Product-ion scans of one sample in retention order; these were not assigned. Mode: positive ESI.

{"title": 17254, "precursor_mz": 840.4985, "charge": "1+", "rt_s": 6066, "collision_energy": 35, "mz_values": [234.9183, 251.0258, 252.0305, 253.2787, 263.2836, 264.0693, 265.0549, 278.8174, 279.9427, 295.0450, 309.0103, 322.9051, 324.0480, 351.0494, 367.1108, 368.0703, 394.4832, 411.0573, 454.9639, 500.2715, 733.1719, 823.0112], "intensity_values": [279, 974, 425, 203, 627, 745, 937, 1000, 191, 367, 656, 628, 374, 447, 236, 251, 580, 308, 300, 532, 200, 188]}

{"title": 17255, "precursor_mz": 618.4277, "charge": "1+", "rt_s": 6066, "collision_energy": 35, "mz_values": [199.2340, 221.0991, 222.1635, 264.9805, 277.0701, 286.3073, 296.2119, 329.2415, 365.4195, 378.4434, 442.4453, 501.3867, 525.5536, 526.2766, 557.9456, 559.6912, 560.4920, 574.2949, 582.0184, 582.6985, 588.5179, 600.4431], "intensity_values": [169, 180, 132, 318, 247, 275, 195, 141, 180, 157, 132, 326, 346, 515, 285, 152, 521, 469, 339, 136, 180, 1000]}

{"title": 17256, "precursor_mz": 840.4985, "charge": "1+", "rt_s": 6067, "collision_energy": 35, "mz_values": [251.0926, 252.2233, 253.1452, 261.2336, 263.0681, 264.0618, 265.1335, 267.0399, 278.8799, 306.9646, 308.3730, 309.1405, 310.9858, 323.0953, 324.9133, 367.0756, 412.0261, 499.0367, 543.3332, 784.1761, 823.7043, 824.6476], "intensity_values": [685, 236, 316, 134, 1000, 714, 814, 367, 493, 183, 248, 337, 183, 530, 209, 285, 310, 217, 162, 327, 201, 318]}

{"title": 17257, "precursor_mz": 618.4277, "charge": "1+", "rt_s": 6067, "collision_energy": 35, "mz_values": [237.0959, 333.3699, 335.3231, 351.7373, 392.4404, 437.2557, 461.3630, 499.5090, 503.3867, 505.4320, 531.5040, 545.7006, 555.3930, 557.4577, 559.3853, 561.3865, 563.4583, 573.5069, 581.4009, 591.5109, 600.5682, 601.5373], "intensity_values": [81, 77, 178, 97, 97, 88, 288, 110, 100, 91, 276, 122, 94, 160, 101, 1000, 97, 124, 215, 107, 97, 838]}

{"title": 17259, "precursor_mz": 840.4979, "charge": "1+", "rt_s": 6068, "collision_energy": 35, "mz_values": [235.0700, 251.0148, 252.0762, 263.0770, 264.1851, 265.1146, 266.1476, 278.9175, 295.1143, 305.2211, 307.0526, 309.2079, 310.0464, 322.8926, 324.1129, 350.4172, 367.1083, 368.1136, 410.8430, 455.1177, 639.5306, 732.5965], "intensity_values": [143, 888, 259, 1000, 606, 454, 483, 787, 173, 122, 120, 221, 267, 220, 190, 180, 213, 161, 301, 291, 161, 140]}

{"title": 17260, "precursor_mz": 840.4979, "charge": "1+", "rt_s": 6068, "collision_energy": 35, "mz_values": [235.0444, 251.1071, 252.0792, 253.0887, 263.2311, 263.9959, 265.0754, 266.1010, 266.9913, 279.0562, 306.9912, 309.0329, 309.8623, 310.9918, 322.8289, 325.0205, 352.9496, 366.9635, 367.9139, 368.9264, 411.2955, 455.0544], "intensity_values": [145, 281, 370, 219, 347, 345, 1000, 174, 121, 209, 208, 457, 102, 241, 192, 172, 140, 175, 123, 146, 148, 111]}

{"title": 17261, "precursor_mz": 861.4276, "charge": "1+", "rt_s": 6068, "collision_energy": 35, "mz_values": [321.2770, 381.4280, 411.0798, 457.0338, 519.2638, 520.6140, 537.3724, 574.7906, 613.1342, 621.6020, 632.4691, 671.7417, 673.0477, 687.5348, 715.8027, 717.2664, 727.3669, 744.3004, 759.4307, 772.7418, 801.4808, 843.3987], "intensity_values": [139, 155, 206, 138, 263, 320, 246, 147, 172, 349, 320, 131, 154, 171, 187, 122, 284, 130, 304, 219, 333, 1000]}

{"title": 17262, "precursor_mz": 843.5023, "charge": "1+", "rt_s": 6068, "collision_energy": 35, "mz_values": [251.0060, 263.1498, 264.0782, 264.9772, 267.0823, 278.9722, 280.9909, 311.0703, 312.0426, 353.0092, 369.1619, 412.3389, 456.3458, 544.6741, 629.3792, 680.0799, 692.8494, 731.5524, 783.5991, 785.5856, 824.9509, 825.6658], "intensity_values": [321, 528, 370, 949, 630, 1000, 329, 450, 431, 572, 323, 564, 422, 290, 502, 337, 464, 357, 319, 738, 568, 523]}

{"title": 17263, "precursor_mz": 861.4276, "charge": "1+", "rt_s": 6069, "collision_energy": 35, "mz_values": [387.2783, 409.4187, 424.3630, 443.9724, 517.5347, 539.7197, 559.2361, 576.6586, 589.4219, 616.8546, 648.4205, 677.4234, 691.3311, 739.8942, 762.1973, 787.2269, 789.7656, 801.5852, 825.6422, 826.9191, 843.8338, 844.8956], "intensity_values": [701, 361, 257, 320, 309, 335, 315, 328, 562, 477, 244, 257, 233, 555, 600, 413, 244, 500, 553, 321, 855, 1000]}

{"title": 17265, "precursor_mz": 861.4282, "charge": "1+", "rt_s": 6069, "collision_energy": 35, "mz_values": [333.0826, 461.5475, 527.5951, 549.5371, 567.3090, 625.3196, 632.3295, 655.7554, 685.9504, 688.6492, 706.8532, 717.6290, 727.1794, 742.4643, 765.9257, 773.6400, 800.0602, 801.5978, 815.6910, 816.7202, 825.3624, 843.7455], "intensity_values": [290, 188, 189, 178, 438, 407, 188, 219, 217, 198, 188, 179, 302, 368, 178, 218, 389, 473, 218, 197, 208, 1000]}

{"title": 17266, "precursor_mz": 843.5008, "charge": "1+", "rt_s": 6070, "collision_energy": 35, "mz_values": [251.0744, 252.9360, 263.1794, 265.1064, 265.9716, 278.9868, 279.7596, 297.0263, 308.7429, 310.2457, 312.0979, 322.7896, 323.9329, 367.9185, 370.3781, 396.2097, 517.1730, 565.5428, 713.6412, 729.2260, 785.6054, 825.7752], "intensity_values": [421, 642, 335, 1000, 263, 465, 445, 222, 509, 245, 242, 211, 265, 260, 226, 184, 180, 234, 209, 288, 364, 839]}

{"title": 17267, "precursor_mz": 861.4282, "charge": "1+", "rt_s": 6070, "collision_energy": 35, "mz_values": [407.4611, 469.4450, 507.0706, 547.5841, 571.9420, 573.4094, 615.8163, 647.5266, 659.7835, 675.5500, 688.5739, 689.7106, 705.4979, 731.4051, 748.8005, 757.1102, 762.3806, 773.6441, 801.5690, 803.5041, 818.4572, 844.3416], "intensity_values": [536, 475, 210, 495, 526, 260, 239, 380, 565, 279, 453, 209, 635, 224, 337, 338, 251, 1000, 623, 435, 548, 240]}

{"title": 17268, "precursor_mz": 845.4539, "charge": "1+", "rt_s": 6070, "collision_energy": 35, "mz_values": [583.3774], "intensity_values": [1000]}

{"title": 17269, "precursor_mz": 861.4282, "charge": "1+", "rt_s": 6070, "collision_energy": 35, "mz_values": [391.4403, 487.3828, 521.5159, 529.5178, 535.4307, 541.4802, 577.1237, 597.5323, 630.6276, 647.5748, 705.4324, 741.8162, 747.3630, 771.7429, 778.4260, 784.7788, 789.3824, 803.3848, 804.5213, 817.6047, 845.4799, 846.0856], "intensity_values": [209, 352, 437, 324, 678, 200, 282, 241, 463, 211, 394, 205, 353, 203, 333, 210, 331, 350, 421, 190, 1000, 224]}

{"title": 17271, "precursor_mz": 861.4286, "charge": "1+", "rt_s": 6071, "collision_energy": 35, "mz_values": [348.3129, 369.2498, 419.1721, 451.3976, 471.7523, 483.3047, 600.6053, 604.3693, 607.5298, 612.7316, 616.7983, 673.5153, 684.7147, 696.1846, 703.5047, 726.4016, 740.1052, 773.6215, 787.5435, 800.7261, 817.2967, 843.4974], "intensity_values": [321, 216, 249, 395, 341, 230, 682, 409, 554, 917, 535, 827, 554, 303, 574, 437, 302, 925, 554, 436, 409, 1000]}

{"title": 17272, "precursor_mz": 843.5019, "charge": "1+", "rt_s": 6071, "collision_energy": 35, "mz_values": [251.1125, 253.1967, 254.2659, 263.1421, 265.1014, 266.0424, 267.0904, 279.1994, 295.0148, 296.0448, 308.1290, 309.9689, 311.0876, 323.1689, 324.2535, 352.0743, 368.1395, 384.4442, 545.2584, 590.6438, 785.7106, 825.3972], "intensity_values": [683, 600, 562, 446, 490, 785, 614, 850, 318, 417, 328, 290, 372, 1000, 469, 389, 619, 306, 267, 319, 777, 714]}

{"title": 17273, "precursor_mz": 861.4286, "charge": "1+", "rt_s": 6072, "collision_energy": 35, "mz_values": [444.2314, 451.1679, 472.6679, 477.6659, 551.3614, 559.5921, 585.7104, 607.6198, 661.4313, 694.1227, 700.5977, 702.2994, 731.5149, 744.5244, 769.1848, 787.5696, 800.1516, 801.5753, 802.6835, 803.7872, 843.1736, 845.1084], "intensity_values": [324, 422, 499, 339, 462, 270, 269, 234, 297, 351, 365, 338, 256, 377, 256, 245, 365, 1000, 524, 624, 354, 754]}

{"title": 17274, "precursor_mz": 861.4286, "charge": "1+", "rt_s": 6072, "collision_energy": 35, "mz_values": [381.2970, 473.3594, 477.3578, 487.3339, 521.3255, 559.6219, 593.1225, 602.6514, 611.6457, 615.4835, 631.3340, 699.3975, 716.1140, 718.6905, 773.4860, 803.1012, 804.0795, 809.4051, 827.5986, 833.5560, 844.4963, 845.5535], "intensity_values": [282, 441, 276, 412, 477, 310, 370, 278, 318, 266, 324, 443, 275, 427, 345, 702, 333, 272, 469, 414, 632, 1000]}

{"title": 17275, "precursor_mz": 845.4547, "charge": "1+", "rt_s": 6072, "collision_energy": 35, "mz_values": [583.4227], "intensity_values": [1000]}

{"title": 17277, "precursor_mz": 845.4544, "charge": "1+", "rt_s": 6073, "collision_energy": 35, "mz_values": [583.3286], "intensity_values": [1000]}

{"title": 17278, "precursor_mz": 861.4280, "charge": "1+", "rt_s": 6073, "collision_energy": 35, "mz_values": [249.0470, 305.0556, 417.4088, 542.3770, 561.3361, 626.2516, 649.2639, 653.0660, 703.6108, 719.2515, 761.0893, 775.4706, 776.2390, 788.6020, 800.4768, 802.5757, 803.5793, 819.5636, 822.1345, 833.6454, 844.0722, 845.6858], "intensity_values": [222, 301, 261, 254, 215, 261, 262, 322, 286, 232, 299, 506, 224, 352, 358, 268, 823, 551, 214, 451, 208, 1000]}

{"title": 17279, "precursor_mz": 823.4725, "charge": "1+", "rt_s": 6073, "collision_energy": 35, "mz_values": [437.0917, 455.5144, 481.3553, 517.4667, 553.3144, 593.2937, 605.5861, 625.4511, 631.2530, 633.6691, 639.3763, 650.6973, 659.6688, 663.2033, 688.1989, 705.7944, 735.4754, 765.4791, 791.2104, 805.3317, 806.0185, 823.4622], "intensity_values": [209, 154, 125, 186, 203, 162, 138, 118, 159, 158, 257, 168, 1000, 214, 170, 173, 151, 638, 125, 425, 209, 333]}

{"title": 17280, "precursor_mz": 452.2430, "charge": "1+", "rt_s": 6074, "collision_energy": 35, "mz_values": [188.9682, 194.0668, 238.9978, 259.3142, 270.0904, 273.1357, 275.1848, 280.3504, 285.1768, 299.9399, 309.8497, 336.0989, 361.0191, 362.2913, 379.3309, 393.3349, 394.4494, 395.3836, 406.4576, 412.1983, 433.1422, 434.4312], "intensity_values": [152, 265, 230, 164, 208, 617, 354, 264, 208, 108, 185, 97, 229, 285, 130, 1000, 534, 130, 296, 263, 728, 252]}

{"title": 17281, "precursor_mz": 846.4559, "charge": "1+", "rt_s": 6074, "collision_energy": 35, "mz_values": [583.4754], "intensity_values": [1000]}

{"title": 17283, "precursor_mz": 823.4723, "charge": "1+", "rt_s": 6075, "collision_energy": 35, "mz_values": [375.2654, 423.2136, 453.3790, 459.4062, 508.3669, 537.2975, 592.9924, 609.4196, 617.3341, 659.6093, 693.7363, 695.2873, 717.5836, 723.2174, 740.0174, 761.6315, 763.6189, 765.4702, 779.5776, 804.8875, 805.6782, 809.1375], "intensity_values": [200, 462, 193, 186, 206, 358, 283, 190, 193, 696, 491, 249, 210, 361, 257, 447, 313, 1000, 234, 370, 302, 188]}

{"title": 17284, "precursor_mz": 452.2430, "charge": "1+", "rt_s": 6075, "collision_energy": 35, "mz_values": [198.9748, 205.1865, 211.1521, 238.1837, 293.2406, 294.2699, 296.2636, 323.1315, 342.3645, 348.9628, 351.0858, 356.2858, 364.2277, 394.2369, 395.1800, 406.3897, 410.4723, 416.4223, 421.2536, 422.1470, 433.3315, 434.5167], "intensity_values": [128, 101, 183, 246, 60, 75, 201, 82, 70, 147, 70, 101, 215, 531, 199, 203, 116, 106, 96, 60, 849, 1000]}

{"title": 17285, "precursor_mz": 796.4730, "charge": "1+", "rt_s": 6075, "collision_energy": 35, "mz_values": [235.0290, 251.2035, 263.0118, 264.9085, 277.0202, 279.1053, 307.0042, 308.9995, 322.7929, 351.1001, 367.2952, 383.0988, 411.1252, 450.7298, 499.2576, 539.6884, 580.8472, 614.6772, 725.6699, 749.9922, 763.6127, 777.4788], "intensity_values": [575, 1000, 756, 646, 347, 515, 225, 450, 296, 400, 224, 217, 380, 359, 243, 234, 561, 244, 210, 227, 207, 592]}

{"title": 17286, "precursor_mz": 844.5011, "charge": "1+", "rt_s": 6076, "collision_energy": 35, "mz_values": [267.1111, 309.2656, 389.3934, 451.3174, 495.5049, 521.4620, 537.3967, 539.4420, 563.2427, 565.3386, 567.4660, 583.2938, 593.4118, 611.4368, 637.4719, 655.4828, 697.6216, 699.4428, 743.4430, 769.4542, 787.5652, 826.5984], "intensity_values": [172, 139, 171, 227, 216, 243, 131, 319, 150, 281, 284, 1000, 329, 133, 210, 356, 161, 129, 234, 370, 284, 191]}

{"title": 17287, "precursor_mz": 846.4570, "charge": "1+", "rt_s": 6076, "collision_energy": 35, "mz_values": [845.4763, 846.5270], "intensity_values": [490, 1000]}

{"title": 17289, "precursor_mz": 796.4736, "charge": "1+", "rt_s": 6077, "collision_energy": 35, "mz_values": [220.9603, 232.9137, 234.9734, 237.0456, 251.0096, 262.9993, 264.9502, 277.0423, 278.9216, 294.8295, 306.8737, 309.0259, 320.7718, 323.1531, 338.9350, 350.8878, 367.0157, 394.9403, 406.7321, 410.9180, 688.7855, 737.1189], "intensity_values": [162, 228, 485, 100, 809, 1000, 603, 304, 468, 235, 198, 254, 304, 293, 152, 139, 246, 149, 127, 176, 110, 105]}

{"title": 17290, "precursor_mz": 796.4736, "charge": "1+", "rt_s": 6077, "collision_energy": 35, "mz_values": [235.0396, 235.9614, 251.0505, 252.0407, 263.0671, 264.9623, 265.9312, 277.2786, 278.9483, 295.0220, 306.9625, 307.9995, 309.1271, 310.0759, 323.1003, 350.8428, 352.1356, 353.3625, 367.0287, 410.8981, 451.0944, 517.3395], "intensity_values": [355, 122, 552, 251, 1000, 242, 203, 120, 697, 236, 137, 111, 130, 263, 283, 120, 171, 176, 192, 164, 114, 161]}

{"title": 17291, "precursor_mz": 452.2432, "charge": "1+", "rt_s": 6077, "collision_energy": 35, "mz_values": [191.9911, 207.0621, 227.1989, 232.2049, 294.1950, 312.1553, 326.1497, 345.3265, 352.0671, 364.3865, 378.3899, 387.9490, 393.3623, 394.2768, 397.4825, 406.1718, 408.2387, 425.2873, 431.2365, 433.2148, 434.5197, 438.0198], "intensity_values": [299, 112, 167, 209, 101, 129, 104, 180, 215, 161, 337, 226, 773, 368, 157, 134, 103, 172, 253, 454, 1000, 144]}

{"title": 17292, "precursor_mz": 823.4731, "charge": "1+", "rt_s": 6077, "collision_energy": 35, "mz_values": [283.3010, 419.2828, 425.1274, 481.1185, 487.2855, 575.5490, 633.2724, 639.3615, 649.3151, 651.4818, 659.6592, 667.5551, 689.2186, 707.3802, 717.5305, 749.7067, 751.7333, 762.6275, 765.5484, 777.3342, 779.5922, 805.4142], "intensity_values": [147, 142, 218, 239, 277, 215, 285, 230, 217, 185, 489, 219, 153, 150, 179, 188, 148, 150, 330, 373, 260, 1000]}

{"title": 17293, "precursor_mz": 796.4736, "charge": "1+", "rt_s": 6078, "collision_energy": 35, "mz_values": [234.8544, 236.0375, 237.2581, 250.9357, 252.0843, 252.9836, 263.1377, 264.1485, 265.0884, 278.9005, 296.8813, 307.2755, 309.0689, 310.1974, 323.1279, 352.0374, 353.0493, 413.1438, 517.3059, 518.7686, 690.6786, 780.4147], "intensity_values": [615, 209, 244, 631, 462, 390, 758, 491, 1000, 698, 221, 396, 213, 196, 795, 190, 227, 178, 170, 211, 179, 299]}

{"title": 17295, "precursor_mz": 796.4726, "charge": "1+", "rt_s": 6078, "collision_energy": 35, "mz_values": [235.0293, 251.1305, 260.9089, 263.0443, 264.9378, 276.9862, 278.8984, 294.9380, 306.8888, 309.0200, 322.9971, 338.8742, 350.9837, 353.0029, 364.8655, 366.9977, 394.9027, 411.0059, 450.8885, 455.2393, 482.5620, 688.5425], "intensity_values": [342, 403, 160, 1000, 372, 118, 345, 181, 192, 152, 342, 114, 177, 100, 102, 281, 89, 122, 100, 96, 106, 115]}

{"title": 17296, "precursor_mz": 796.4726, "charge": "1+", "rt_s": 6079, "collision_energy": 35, "mz_values": [222.2148, 234.9890, 251.0717, 252.1511, 263.0192, 264.0320, 264.9286, 265.9547, 276.9357, 278.9579, 295.3369, 307.0060, 309.1392, 320.9294, 323.0480, 325.0032, 350.8190, 366.9105, 410.4641, 411.2050, 454.9711, 689.1266], "intensity_values": [107, 581, 934, 173, 1000, 162, 349, 166, 93, 607, 73, 178, 340, 106, 362, 100, 151, 334, 78, 97, 76, 97]}

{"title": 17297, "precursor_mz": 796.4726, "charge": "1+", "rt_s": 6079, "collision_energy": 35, "mz_values": [235.1224, 236.0121, 236.9761, 250.9886, 252.1437, 253.0240, 263.0688, 264.0715, 265.0212, 266.1579, 278.9968, 279.9411, 295.0323, 306.8438, 308.1122, 309.1055, 323.1188, 351.0245, 352.1501, 366.9364, 411.0099, 412.0436], "intensity_values": [497, 201, 191, 1000, 705, 394, 814, 680, 554, 187, 448, 192, 184, 265, 203, 315, 410, 231, 198, 282, 161, 184]}

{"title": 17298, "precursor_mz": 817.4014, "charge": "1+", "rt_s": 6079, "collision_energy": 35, "mz_values": [301.2778, 486.4614, 501.5800, 547.3692, 571.5891, 579.3685, 621.0920, 623.3754, 642.0333, 646.5613, 647.3497, 711.5121, 713.7459, 728.7297, 729.6999, 745.6141, 758.6874, 771.8090, 773.6435, 780.1390, 798.6102, 799.6669], "intensity_values": [318, 241, 271, 568, 238, 252, 243, 243, 398, 281, 334, 319, 257, 310, 387, 734, 593, 281, 501, 251, 649, 1000]}

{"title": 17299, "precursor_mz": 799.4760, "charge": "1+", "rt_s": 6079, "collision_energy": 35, "mz_values": [236.0076, 251.1215, 252.1188, 253.1378, 262.9830, 264.1413, 264.9878, 265.8900, 267.0836, 279.7514, 282.2245, 295.2523, 309.0143, 322.8253, 323.7292, 367.1498, 369.0976, 519.3959, 521.2178, 604.1625, 699.8066, 781.6828], "intensity_values": [540, 619, 1000, 474, 326, 462, 930, 409, 615, 327, 273, 390, 679, 523, 289, 308, 273, 496, 655, 325, 397, 881]}

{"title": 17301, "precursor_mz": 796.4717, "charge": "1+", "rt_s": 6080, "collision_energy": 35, "mz_values": [235.0729, 251.1230, 252.1227, 262.9363, 263.9805, 265.0182, 266.0057, 278.9510, 289.1568, 294.7718, 307.0005, 308.3130, 309.2036, 321.2350, 322.9094, 350.9674, 366.9677, 394.7693, 410.9888, 517.1789, 688.5784, 689.9022], "intensity_values": [568, 832, 97, 1000, 215, 303, 65, 290, 67, 164, 147, 78, 194, 65, 461, 99, 230, 119, 145, 68, 123, 63]}

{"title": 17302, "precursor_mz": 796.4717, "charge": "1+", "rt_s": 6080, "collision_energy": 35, "mz_values": [234.8816, 236.0303, 237.1756, 250.9813, 252.0364, 253.1049, 262.9286, 264.0294, 265.0942, 265.8838, 278.9529, 281.1043, 296.2140, 307.0881, 309.1224, 322.9412, 338.9916, 350.8552, 366.9643, 368.1457, 410.9243, 412.1051], "intensity_values": [754, 364, 179, 716, 456, 483, 893, 870, 1000, 260, 633, 174, 271, 292, 415, 636, 202, 299, 456, 273, 255, 213]}

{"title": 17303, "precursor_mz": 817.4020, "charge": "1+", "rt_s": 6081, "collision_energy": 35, "mz_values": [354.0745, 403.0953, 452.9899, 464.0220, 475.0652, 479.3881, 480.2076, 495.6650, 517.3322, 531.4752, 532.2793, 548.0533, 687.2051, 702.6562, 715.7148, 717.2801, 757.5704, 759.6901, 771.0451, 780.8719, 798.9405, 799.9957], "intensity_values": [186, 123, 152, 153, 146, 162, 129, 174, 208, 138, 135, 185, 225, 302, 208, 174, 207, 686, 145, 193, 870, 1000]}

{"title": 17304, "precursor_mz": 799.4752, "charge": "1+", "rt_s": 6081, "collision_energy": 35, "mz_values": [235.0487, 235.9957, 236.9758, 251.0445, 252.2357, 253.0832, 263.0930, 264.1047, 265.2596, 265.9863, 278.9124, 280.0904, 293.2792, 308.8976, 309.9864, 341.0782, 351.1040, 366.9944, 411.4905, 519.4390, 521.5125, 741.5085], "intensity_values": [837, 219, 219, 477, 335, 584, 814, 630, 1000, 421, 211, 193, 191, 317, 311, 280, 193, 288, 428, 295, 229, 315]}

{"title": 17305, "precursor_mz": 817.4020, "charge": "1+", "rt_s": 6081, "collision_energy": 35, "mz_values": [253.0559, 278.8423, 321.3671, 353.8506, 515.6723, 522.3309, 530.6946, 536.4188, 551.2549, 645.3610, 660.0019, 661.2690, 689.5898, 695.6086, 714.3461, 717.3043, 757.5770, 758.6625, 760.6540, 775.5030, 782.9017, 799.9645], "intensity_values": [439, 242, 548, 292, 315, 302, 267, 214, 361, 897, 234, 318, 258, 213, 249, 348, 1000, 454, 515, 329, 267, 702]}

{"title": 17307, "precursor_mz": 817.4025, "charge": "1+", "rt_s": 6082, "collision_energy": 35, "mz_values": [325.2647, 362.2520, 404.1341, 467.3536, 555.7941, 557.5184, 560.3602, 563.0386, 571.6859, 597.6031, 645.4594, 660.2756, 671.6917, 687.3495, 702.8077, 738.6265, 755.6895, 756.5770, 759.5417, 779.7933, 798.4391, 799.7249], "intensity_values": [411, 359, 579, 200, 897, 326, 168, 200, 185, 169, 248, 153, 390, 312, 567, 343, 637, 200, 152, 152, 344, 1000]}

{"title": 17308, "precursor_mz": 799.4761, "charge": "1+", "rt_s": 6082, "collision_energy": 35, "mz_values": [235.2188, 251.1861, 252.1539, 252.9742, 254.0630, 263.0427, 263.9843, 264.9552, 266.1877, 267.0846, 295.8538, 308.9335, 311.0561, 311.9528, 322.9202, 323.8936, 363.2025, 366.9634, 411.8347, 413.1940, 519.3709, 781.4246], "intensity_values": [369, 677, 476, 1000, 214, 305, 452, 828, 464, 231, 381, 421, 388, 228, 351, 559, 247, 222, 317, 313, 384, 672]}

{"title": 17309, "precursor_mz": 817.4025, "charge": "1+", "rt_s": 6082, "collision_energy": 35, "mz_values": [463.5457, 487.0847, 539.3752, 549.5747, 564.9955, 615.7596, 627.8897, 687.1972, 717.7990, 724.0576, 727.6064, 729.6384, 741.4650, 744.0491, 750.1877, 757.4317, 758.6972, 759.6369, 773.4098, 781.2637, 786.4506, 799.4186], "intensity_values": [805, 345, 343, 448, 331, 463, 724, 314, 371, 332, 389, 416, 928, 469, 331, 498, 345, 1000, 571, 583, 521, 754]}

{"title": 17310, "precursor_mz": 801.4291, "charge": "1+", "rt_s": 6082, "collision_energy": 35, "mz_values": [539.3829, 782.6912], "intensity_values": [1000, 672]}

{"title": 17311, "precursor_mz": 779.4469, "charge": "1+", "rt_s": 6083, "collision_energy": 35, "mz_values": [320.3389, 486.3231, 495.6735, 525.0181, 533.2581, 537.3931, 559.5517, 569.3084, 603.4343, 615.4871, 616.1629, 635.5705, 641.8505, 645.7383, 659.7653, 663.4015, 665.1463, 689.5620, 717.4864, 723.1460, 751.1694, 761.3815], "intensity_values": [148, 204, 125, 185, 161, 131, 125, 163, 113, 1000, 143, 172, 167, 187, 167, 155, 176, 137, 188, 211, 131, 435]}

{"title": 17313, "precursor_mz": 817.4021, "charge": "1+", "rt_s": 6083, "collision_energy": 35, "mz_values": [286.9050, 312.9262, 326.0408, 470.9455, 487.6805, 493.9702, 543.9516, 551.5258, 561.2868, 571.3185, 634.0895, 647.9656, 717.6199, 729.7236, 732.5270, 757.9267, 760.5322, 767.5361, 773.4289, 774.4930, 799.5706, 800.6613], "intensity_values": [402, 619, 455, 379, 340, 719, 380, 400, 516, 500, 1000, 457, 416, 380, 514, 989, 377, 358, 471, 425, 674, 854]}

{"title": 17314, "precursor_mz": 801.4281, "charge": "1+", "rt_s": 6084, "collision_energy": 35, "mz_values": [539.4128], "intensity_values": [1000]}

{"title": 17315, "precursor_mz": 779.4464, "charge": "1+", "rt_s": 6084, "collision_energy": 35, "mz_values": [287.3329, 427.3594, 435.0500, 479.3732, 499.0115, 506.5222, 521.1604, 525.2277, 532.6301, 547.5273, 567.5085, 583.1608, 615.5822, 619.5215, 622.4468, 634.4935, 650.0154, 679.6706, 719.1339, 733.5865, 735.5624, 761.6249], "intensity_values": [284, 268, 251, 492, 349, 331, 233, 348, 315, 444, 429, 421, 1000, 235, 235, 524, 399, 237, 346, 334, 289, 391]}

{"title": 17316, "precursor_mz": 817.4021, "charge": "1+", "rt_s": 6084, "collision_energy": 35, "mz_values": [353.3176, 357.3808, 462.7979, 530.9883, 559.7125, 597.3272, 604.9144, 621.3473, 626.0967, 631.7001, 661.3035, 670.3321, 671.5408, 673.6179, 683.6635, 758.5582, 759.5834, 761.4474, 765.3130, 783.3843, 800.8075, 801.6694], "intensity_values": [270, 264, 343, 215, 377, 288, 223, 361, 257, 326, 279, 267, 640, 239, 240, 665, 383, 413, 282, 483, 1000, 421]}

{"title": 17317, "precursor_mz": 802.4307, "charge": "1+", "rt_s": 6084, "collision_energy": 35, "mz_values": [801.4802, 802.4894], "intensity_values": [1000, 478]}

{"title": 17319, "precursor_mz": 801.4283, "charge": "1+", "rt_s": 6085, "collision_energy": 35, "mz_values": [539.4847, 801.4327], "intensity_values": [11, 1000]}

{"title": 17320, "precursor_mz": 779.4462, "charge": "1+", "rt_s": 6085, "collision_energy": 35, "mz_values": [479.1439, 511.3203, 539.1304, 560.8959, 567.3422, 583.5499, 588.3477, 615.7281, 641.1566, 653.3058, 659.6309, 665.8105, 667.5532, 675.5707, 689.8938, 690.9095, 717.6758, 725.4351, 743.6786, 747.6672, 760.5095, 761.5881], "intensity_values": [142, 118, 97, 163, 295, 239, 129, 1000, 126, 108, 108, 114, 289, 179, 298, 175, 102, 180, 136, 118, 260, 391]}

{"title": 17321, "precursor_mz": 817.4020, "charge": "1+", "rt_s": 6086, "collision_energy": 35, "mz_values": [274.3012, 290.9980, 367.1756, 371.0281, 449.7745, 479.0328, 519.5199, 546.8948, 614.4988, 619.3579, 641.4952, 647.7637, 669.4379, 674.0095, 686.7238, 702.2689, 730.6174, 745.8975, 757.3129, 787.3935, 800.4028, 801.3194], "intensity_values": [237, 147, 164, 164, 192, 350, 247, 154, 136, 646, 136, 247, 154, 136, 274, 154, 126, 1000, 192, 145, 436, 332]}

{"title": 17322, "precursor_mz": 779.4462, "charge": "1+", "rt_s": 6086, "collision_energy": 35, "mz_values": [255.0431, 373.2416, 439.2472, 485.7183, 511.1190, 550.4147, 567.5252, 606.2223, 608.4314, 616.6884, 675.3761, 684.9540, 712.6663, 721.9927, 723.5660, 761.7491], "intensity_values": [262, 241, 262, 740, 195, 1000, 286, 377, 240, 852, 262, 305, 224, 289, 240, 357]}

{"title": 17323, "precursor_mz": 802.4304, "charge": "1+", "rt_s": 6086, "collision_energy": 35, "mz_values": [539.3282], "intensity_values": [1000]}

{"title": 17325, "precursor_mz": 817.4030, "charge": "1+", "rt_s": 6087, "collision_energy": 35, "mz_values": [287.1367, 311.1726, 338.1041, 411.3715, 423.3779, 435.5091, 484.5304, 513.1360, 541.3188, 541.9890, 547.4817, 564.9714, 591.3765, 596.0156, 626.3187, 648.1166, 743.2468, 758.6102, 762.7703, 775.2956, 800.5546, 801.6287], "intensity_values": [335, 291, 246, 403, 777, 286, 352, 297, 449, 408, 585, 230, 246, 439, 193, 240, 344, 167, 433, 260, 491, 1000]}

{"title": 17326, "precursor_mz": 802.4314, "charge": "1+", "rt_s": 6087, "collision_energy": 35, "mz_values": [801.5331, 802.4807], "intensity_values": [1000, 329]}

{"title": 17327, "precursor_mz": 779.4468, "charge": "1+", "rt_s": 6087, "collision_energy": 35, "mz_values": [444.0532, 492.5545, 493.3226, 502.4200, 531.5039, 609.3724, 615.5500, 616.6232, 651.9871, 691.5905, 692.3917, 722.5440, 734.4009, 750.6152, 753.6013, 761.3616], "intensity_values": [156, 370, 170, 129, 255, 424, 613, 1000, 305, 156, 183, 115, 269, 426, 198, 115]}

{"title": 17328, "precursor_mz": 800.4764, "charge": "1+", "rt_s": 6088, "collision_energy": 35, "mz_values": [234.8846, 253.0635, 264.0788, 264.9677, 265.9724, 309.0217, 367.0641, 407.0622, 477.3494, 491.2803, 492.3436, 495.4090, 521.3950, 539.4592, 681.5841, 699.4286, 725.6308, 730.1837, 743.4153, 769.5046, 781.6214, 782.4758], "intensity_values": [175, 330, 324, 435, 218, 203, 195, 206, 267, 324, 224, 222, 374, 1000, 171, 243, 227, 211, 365, 194, 583, 852]}

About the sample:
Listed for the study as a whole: Petroselinum crispum, blank sample
MS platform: LTQ-FT (Thermo Fisher Scientific)
Sample: treatment: greenhouse grown; organism: Petroselinum crispum; cultivar: Paramount; tissue: shoot
Data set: LC-MS analysis of parsley
